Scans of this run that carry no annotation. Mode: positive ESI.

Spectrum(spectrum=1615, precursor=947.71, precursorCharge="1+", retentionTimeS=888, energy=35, MZ=[643.60, 667.57, 645.65, 619.52, 669.67, 644.58, 668.71, 670.61, 646.59, 620.59, 689.82, 661.65, 337.36, 597.57, 351.39, 690.72, 662.87, 647.69, 879.00, 325.23, 623.66, 598.68, 621.64, 879.83, 810.57], ab=[100, 92, 83, 63, 56, 35, 28, 22, 22, 16, 13, 10, 9, 9, 7, 5, 5, 4, 4, 4, 3, 3, 3, 3, 2])

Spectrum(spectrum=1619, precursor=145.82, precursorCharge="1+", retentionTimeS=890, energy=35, MZ=[84.74, 127.01, 103.93, 112.85, 86.88, 116.91, 128.04, 99.95, 85.75, 113.96, 70.72, 103.14, 59.97, 87.86, 55.04, 117.81, 108.75, 66.90, 146.04, 98.17, 98.86], ab=[100, 44, 26, 22, 19, 18, 18, 14, 11, 10, 9, 9, 5, 5, 4, 4, 3, 3, 3, 3, 2])

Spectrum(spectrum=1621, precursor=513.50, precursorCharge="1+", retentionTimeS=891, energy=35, MZ=[494.57, 495.42, 466.72, 445.09, 256.39, 283.27, 443.96, 496.36, 481.39, 480.55, 282.48, 452.54, 493.93, 455.29, 255.74, 454.18, 311.27, 284.22, 228.24, 377.05, 301.19, 235.14, 327.17, 305.24, 234.24, 465.84, 467.58, 257.55, 254.30, 471.71, 476.56, 270.36, 386.43, 292.90, 408.39, 428.60], ab=[100, 69, 54, 45, 45, 39, 21, 20, 18, 18, 17, 15, 15, 14, 13, 12, 12, 12, 11, 11, 11, 10, 10, 10, 8, 8, 8, 8, 8, 8, 7, 7, 7, 7, 7, 7])

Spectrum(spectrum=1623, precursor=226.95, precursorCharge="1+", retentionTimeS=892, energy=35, MZ=[158.84, 90.84, 209.15, 195.01], ab=[100, 11, 4, 3])

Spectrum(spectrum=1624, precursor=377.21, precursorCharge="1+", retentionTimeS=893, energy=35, MZ=[345.21, 309.16, 319.28, 359.40, 317.35, 333.31, 335.33, 331.15, 316.42, 346.32, 321.22, 289.18, 305.23, 291.10, 302.19, 275.11, 277.23, 358.59, 226.84, 357.32, 330.04, 249.20, 235.10, 293.43, 303.39, 315.33, 341.55, 209.16, 287.31, 261.30, 207.26, 347.36, 320.40, 213.12, 290.36, 318.21], ab=[100, 54, 54, 41, 34, 24, 23, 18, 17, 15, 14, 13, 13, 13, 12, 11, 11, 10, 9, 9, 8, 8, 8, 8, 8, 7, 7, 7, 7, 7, 6, 5, 5, 5, 5, 5])

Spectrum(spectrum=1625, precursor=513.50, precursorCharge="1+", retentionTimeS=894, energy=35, MZ=[494.55, 466.67, 495.52, 256.37, 445.07, 283.36, 481.45, 496.32, 255.25, 480.34, 311.30, 377.24, 282.30, 376.31, 477.16, 257.33, 301.04, 453.83, 452.33, 465.51, 464.56, 327.20, 228.13, 468.91, 445.92, 254.41, 235.18, 482.48, 363.02, 240.27, 449.54, 471.19, 442.30, 274.25, 429.34, 441.39], ab=[100, 53, 43, 38, 30, 25, 14, 12, 11, 11, 10, 10, 9, 9, 9, 8, 8, 8, 7, 7, 7, 7, 7, 7, 7, 6, 6, 6, 6, 5, 5, 5, 5, 4, 4, 4])

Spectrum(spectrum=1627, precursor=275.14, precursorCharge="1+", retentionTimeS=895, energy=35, MZ=[243.03, 256.18, 257.12, 206.94, 106.99, 190.85, 231.17, 215.14, 122.80, 233.04, 134.84, 217.22, 244.15, 216.61, 229.04, 200.89, 239.26, 214.41, 231.95, 205.14, 258.16, 116.80, 187.16, 228.24, 219.15, 206.12, 247.12, 217.96, 173.05], ab=[100, 47, 45, 36, 19, 15, 14, 10, 10, 10, 9, 7, 6, 6, 4, 4, 4, 4, 3, 3, 3, 3, 3, 3, 3, 2, 2, 2, 2])

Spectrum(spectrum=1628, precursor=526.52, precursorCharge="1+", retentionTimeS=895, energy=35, MZ=[283.29, 270.25, 284.30, 271.39, 509.35, 507.42, 493.52, 457.29], ab=[100, 72, 16, 9, 3, 3, 2, 2])

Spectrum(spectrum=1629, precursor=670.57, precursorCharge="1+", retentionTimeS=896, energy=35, MZ=[429.39, 401.39, 430.43, 402.37, 326.32, 303.29, 298.31, 415.39, 387.44, 536.73, 403.42, 431.45, 299.27, 327.32, 534.87, 266.35, 578.80, 601.18, 416.40, 611.40, 386.48, 369.43], ab=[100, 98, 29, 23, 20, 20, 19, 17, 10, 10, 8, 4, 4, 4, 3, 3, 3, 3, 3, 3, 2, 2])

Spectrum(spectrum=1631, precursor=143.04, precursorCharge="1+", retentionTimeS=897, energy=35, MZ=[124.85, 110.87, 96.90, 100.74, 82.93, 84.63, 114.93, 68.80, 106.99, 125.77, 142.94, 113.59, 98.02, 56.91, 72.81, 128.01, 70.99], ab=[100, 83, 45, 18, 9, 7, 6, 5, 5, 5, 4, 4, 3, 3, 3, 3, 2])

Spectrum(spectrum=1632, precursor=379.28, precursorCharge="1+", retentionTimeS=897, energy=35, MZ=[363.37, 349.32, 348.43, 339.34, 313.18, 321.37, 362.31, 335.21, 320.77, 245.13, 345.54, 324.45, 293.32, 253.19, 323.47, 290.82, 312.33, 338.33, 307.35, 237.10, 322.45, 263.10, 235.21, 350.42, 251.21, 281.39, 165.28, 241.22, 295.14, 319.28, 265.07, 155.07, 310.27, 197.13, 244.07, 171.04], ab=[100, 50, 42, 37, 35, 33, 32, 25, 21, 20, 18, 17, 15, 14, 14, 13, 12, 12, 11, 11, 11, 10, 10, 10, 10, 9, 8, 8, 8, 7, 7, 7, 7, 6, 6, 6])

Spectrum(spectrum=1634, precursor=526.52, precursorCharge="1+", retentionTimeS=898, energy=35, MZ=[283.27, 270.29, 284.34, 271.35, 508.73, 493.28], ab=[100, 68, 13, 12, 3, 2])

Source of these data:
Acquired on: Thermo LTQ XL
Sample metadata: run type: pooled QC; material: Blood (plasma); chromatography: Reversed phase; Agilent Pursuit 5 C18 (150 x 2.1mm, 5um)
Title: Development of Novel Pancreatic Cancer Diagnostic Biomarkers via Lipidomic Profiling - Untargeted metabolomics in mice plasma
Accession: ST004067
